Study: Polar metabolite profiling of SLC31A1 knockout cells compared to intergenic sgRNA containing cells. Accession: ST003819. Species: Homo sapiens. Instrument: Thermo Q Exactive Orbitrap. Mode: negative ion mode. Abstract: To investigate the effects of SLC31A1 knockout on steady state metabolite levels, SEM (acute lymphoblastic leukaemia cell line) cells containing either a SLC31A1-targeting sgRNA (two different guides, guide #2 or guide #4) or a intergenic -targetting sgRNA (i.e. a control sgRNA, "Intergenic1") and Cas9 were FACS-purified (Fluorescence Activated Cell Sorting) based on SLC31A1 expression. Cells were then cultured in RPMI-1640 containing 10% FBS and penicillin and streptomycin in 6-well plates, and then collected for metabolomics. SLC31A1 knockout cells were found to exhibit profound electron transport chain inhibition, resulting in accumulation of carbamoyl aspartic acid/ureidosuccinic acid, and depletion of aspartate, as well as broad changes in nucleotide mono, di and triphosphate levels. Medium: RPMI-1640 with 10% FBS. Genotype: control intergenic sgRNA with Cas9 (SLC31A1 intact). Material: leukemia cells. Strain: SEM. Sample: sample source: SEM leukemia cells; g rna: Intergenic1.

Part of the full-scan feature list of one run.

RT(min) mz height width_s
0.13 106.041 2.2e5 5
0.25 132.057 4.8e5 5
0.25 121.052 2.8e5 10
0.25 148.052 2.7e5 6
0.25 145.052 2.6e5 5
0.25 131.036 2.5e5 5
0.25 163.062 2.3e5 5
0.25 118.041 2.2e5 5
0.25 171.067 1.9e5 5
0.25 157.051 1.8e5 5
0.25 136.052 1.8e5 5
0.25 120.057 1.6e5 5
0.25 159.067 1.3e5 5
0.25 161.046 1.1e5 5
0.25 121.041 1.1e5 6
0.25 187.062 1.1e5 5
0.25 173.046 8.5e4 6
0.37 132.057 8.7e4 5
0.41 138.020 5.4e5 13
0.56 106.041 3.1e5 5
0.58 154.981 1.6e5 90
0.64 107.036 1.2e5 9
0.68 138.020 5.8e5 10
0.78 195.906 4.3e5 74
0.82 274.880 1.1e5 81
0.84 116.928 9.3e5 83
0.86 134.036 8.7e4 10
0.86 118.041 8.4e4 10
0.90 133.052 1.0e5 10
0.92 132.057 1.4e5 10
0.92 107.036 1.1e5 5
0.92 122.036 9.0e4 10
0.92 121.052 8.5e4 9
1.00 196.903 1.2e5 74
1.11 135.971 2.6e5 67
1.11 107.036 1.3e5 5
1.15 192.912 1.4e5 76
1.25 106.041 8.3e5 4
1.25 107.036 5.8e5 4
1.25 109.041 5.2e5 5
1.25 83.025 1.9e5 5
1.25 82.041 1.4e5 5
1.25 95.025 1.3e5 5
1.25 111.020 1.1e5 7
1.25 108.020 1.1e5 9
1.25 125.036 1.1e5 5
1.25 124.052 1.1e5 5
1.25 152.047 9.7e4 5
1.25 92.025 9.4e4 5
1.25 110.036 8.8e4 6
1.27 132.057 5.5e5 5
1.27 121.052 4.3e5 5
1.27 134.036 3.6e5 4
1.27 133.052 3.3e5 5
1.27 148.052 3.3e5 5
1.27 122.036 3.2e5 5
1.27 145.052 3.2e5 4
1.27 163.063 2.8e5 5
1.27 118.041 2.3e5 5
1.27 175.063 2.3e5 5
1.27 136.052 2.3e5 5
1.27 157.052 1.9e5 5
1.27 120.057 1.9e5 5
1.27 171.067 1.7e5 5
1.27 119.025 1.6e5 5
1.27 147.068 1.6e5 5
1.27 159.068 1.6e5 5
1.27 130.041 1.5e5 5
1.27 161.047 1.4e5 5
1.27 121.041 1.3e5 5
1.27 137.036 1.3e5 35
1.27 189.078 1.3e5 5
1.27 160.052 1.2e5 5
1.27 150.067 1.2e5 5
1.27 149.047 1.1e5 5
1.27 187.062 1.1e5 5
1.27 164.047 1.1e5 5
1.27 177.078 1.1e5 11
1.27 133.041 1.1e5 5
1.27 162.067 1.1e5 6
1.27 135.068 9.9e4 11
1.27 173.047 8.9e4 5
1.27 166.062 8.7e4 6
1.31 117.929 1.1e5 80
1.39 107.036 1.9e5 5
1.49 819.523 1.8e5 10
1.49 821.537 1.0e5 7
1.49 907.538 8.6e4 7
1.51 834.533 1.1e6 9
1.51 836.551 1.0e6 10
1.51 747.521 6.8e5 10
1.51 786.534 5.1e5 12
1.51 911.570 4.5e5 9
1.51 810.534 3.3e5 10
1.51 865.509 3.0e5 8
1.51 913.585 2.6e5 12
1.51 773.539 1.5e5 9
1.51 98.509 1.3e5 8
1.51 257.981 1.1e5 11
1.51 332.174 1.0e5 8
